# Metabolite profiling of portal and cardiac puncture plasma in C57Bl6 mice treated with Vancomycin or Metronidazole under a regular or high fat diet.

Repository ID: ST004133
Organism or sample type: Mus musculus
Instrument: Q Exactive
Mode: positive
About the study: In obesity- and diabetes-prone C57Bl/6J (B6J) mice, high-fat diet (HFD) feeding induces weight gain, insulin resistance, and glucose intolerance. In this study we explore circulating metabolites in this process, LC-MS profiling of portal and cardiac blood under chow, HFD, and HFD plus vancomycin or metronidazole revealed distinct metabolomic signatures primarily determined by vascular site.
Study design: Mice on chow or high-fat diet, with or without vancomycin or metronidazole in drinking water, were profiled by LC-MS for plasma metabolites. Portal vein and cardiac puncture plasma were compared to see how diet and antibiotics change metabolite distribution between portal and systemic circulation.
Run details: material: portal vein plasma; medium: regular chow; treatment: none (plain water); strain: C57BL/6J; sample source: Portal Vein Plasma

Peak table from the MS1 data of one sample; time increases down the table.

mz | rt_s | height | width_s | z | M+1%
155.106 | 145 | 8.3e5 | 7 | - | -
184.132 | 145 | 3.3e5 | 7 | - | -
149.026 | 145 | 6.0e5 | 7 | 1 | 6
288.215 | 145 | 5.5e5 | 6 | - | -
219.021 | 145 | 4.1e5 | 4 | - | -
286.210 | 146 | 2.2e5 | 18 | - | -
132.101 | 146 | 1.4e6 | 2 | - | -
137.070 | 147 | 3.6e5 | 5 | - | -
202.143 | 147 | 3.3e5 | 18 | - | -
190.085 | 147 | 2.0e5 | 5 | - | -
375.277 | 147 | 2.1e5 | 9 | - | -
356.264 | 148 | 4.1e5 | 10 | 1 | 10
682.121 | 148 | 3.6e5 | 9 | - | -
156.101 | 149 | 7.4e5 | 18 | - | -
131.533 | 149 | 2.9e5 | 1 | - | -
111.020 | 149 | 2.3e5 | 1 | - | -
132.101 | 149 | 1.7e6 | 13 | 1 | 7
355.260 | 149 | 1.6e6 | 10 | - | -
216.194 | 149 | 1.4e6 | 6 | 1 | 14
170.117 | 149 | 1.0e6 | 10 | 1 | 10
332.252 | 149 | 5.4e5 | 16 | 1 | 22
274.199 | 149 | 5.2e5 | 7 | 1 | 15
683.127 | 149 | 2.7e5 | 6 | - | -
405.261 | 149 | 2.7e5 | 10 | 1 | 40
431.274 | 149 | 6.8e5 | 8 | 1 | 30
188.127 | 149 | 5.1e5 | 10 | 1 | 11
258.095 | 149 | 2.8e5 | 16 | 1 | 16
269.184 | 149 | 2.6e5 | 22 | - | -
158.117 | 150 | 3.8e5 | 12 | - | -
258.058 | 151 | 1.2e6 | 7 | - | -
146.059 | 151 | 4.6e5 | 7 | 1 | 10
244.116 | 151 | 2.4e5 | 13 | 1 | 13
177.090 | 154 | 6.2e5 | 8 | 1 | 13
171.075 | 155 | 1.0e6 | 15 | 1 | 8
251.184 | 155 | 4.6e5 | 12 | - | -
128.106 | 155 | 1.9e5 | 29 | - | -
144.981 | 155 | 3.7e5 | 1 | - | -
146.980 | 155 | 2.1e5 | 1 | - | -
247.053 | 156 | 4.3e5 | 9 | - | -
179.127 | 157 | 3.0e5 | 15 | 1 | 12
172.071 | 157 | 7.4e5 | 10 | 1 | 7
713.061 | 158 | 4.5e5 | 50 | 1 | 10
86.096 | 158 | 4.1e5 | 23 | - | -
144.981 | 159 | 3.3e5 | 1 | - | -
193.143 | 160 | 7.6e5 | 14 | - | -
135.101 | 160 | 3.5e5 | 148 | - | -
336.051 | 160 | 2.5e5 | 45 | - | -
338.048 | 160 | 4.8e5 | 48 | - | -
228.158 | 160 | 1.8e5 | 13 | 1 | 14
177.043 | 160 | 1.7e5 | 34 | - | -
340.045 | 160 | 3.8e5 | 45 | - | -
208.042 | 161 | 2.0e5 | 12 | - | -
194.080 | 162 | 1.6e6 | 13 | - | -
151.005 | 162 | 4.5e5 | 15 | - | -
223.025 | 162 | 4.0e5 | 14 | - | -
285.045 | 162 | 1.8e5 | 46 | - | -
342.042 | 162 | 1.8e5 | 47 | - | -
219.075 | 163 | 3.6e5 | 14 | - | -
195.083 | 163 | 1.7e5 | 11 | - | -
174.112 | 165 | 6.3e5 | 14 | 1 | 9
446.051 | 165 | 2.9e5 | 50 | - | -
444.054 | 165 | 2.6e5 | 48 | - | -
717.055 | 165 | 2.3e5 | 45 | - | -
709.066 | 165 | 2.1e5 | 49 | - | -
448.048 | 165 | 1.9e5 | 48 | - | -
370.352 | 165 | 1.6e5 | 31 | - | -
204.048 | 165 | 1.7e6 | 2 | 1 | 9
715.058 | 166 | 3.9e5 | 45 | - | -
259.187 | 166 | 3.3e5 | 10 | - | -
250.986 | 166 | 2.6e5 | 43 | - | -
74.060 | 167 | 4.1e5 | 10 | - | -
128.053 | 167 | 2.9e5 | 20 | - | -
233.090 | 169 | 1.4e6 | 13 | - | -
130.064 | 169 | 2.5e5 | 12 | - | -
186.111 | 169 | 2.2e5 | 16 | - | -
292.163 | 169 | 1.8e5 | 11 | 1 | 18
165.111 | 170 | 2.7e5 | 15 | 1 | 8
237.168 | 170 | 2.1e5 | 19 | - | -
234.094 | 170 | 1.7e5 | 13 | - | -
243.096 | 171 | 5.3e5 | 20 | - | -
263.104 | 171 | 2.1e5 | 14 | - | -
224.090 | 171 | 1.7e5 | 11 | - | -
113.034 | 171 | 1.0e6 | 3 | - | -
201.101 | 171 | 1.8e5 | 14 | - | -
247.106 | 171 | 2.4e6 | 14 | 1 | 14
181.052 | 171 | 8.8e5 | 17 | 1 | 9
217.055 | 171 | 4.7e5 | 18 | 1 | 7
711.064 | 171 | 4.2e5 | 46 | - | -
174.050 | 171 | 3.9e5 | 16 | - | -
172.096 | 171 | 2.2e5 | 21 | - | -
499.054 | 171 | 2.0e5 | 51 | - | -
160.096 | 174 | 3.6e5 | 15 | 1 | 10
137.070 | 174 | 4.9e5 | 10 | 1 | 9
106.065 | 175 | 5.2e5 | 10 | - | -
267.096 | 176 | 3.3e5 | 17 | - | -
76.272 | 176 | 2.9e5 | 10 | - | -
144.981 | 177 | 3.5e5 | 1 | - | -
146.979 | 177 | 2.2e5 | 1 | - | -
221.120 | 177 | 5.1e5 | 18 | - | -
158.080 | 177 | 2.1e5 | 12 | - | -
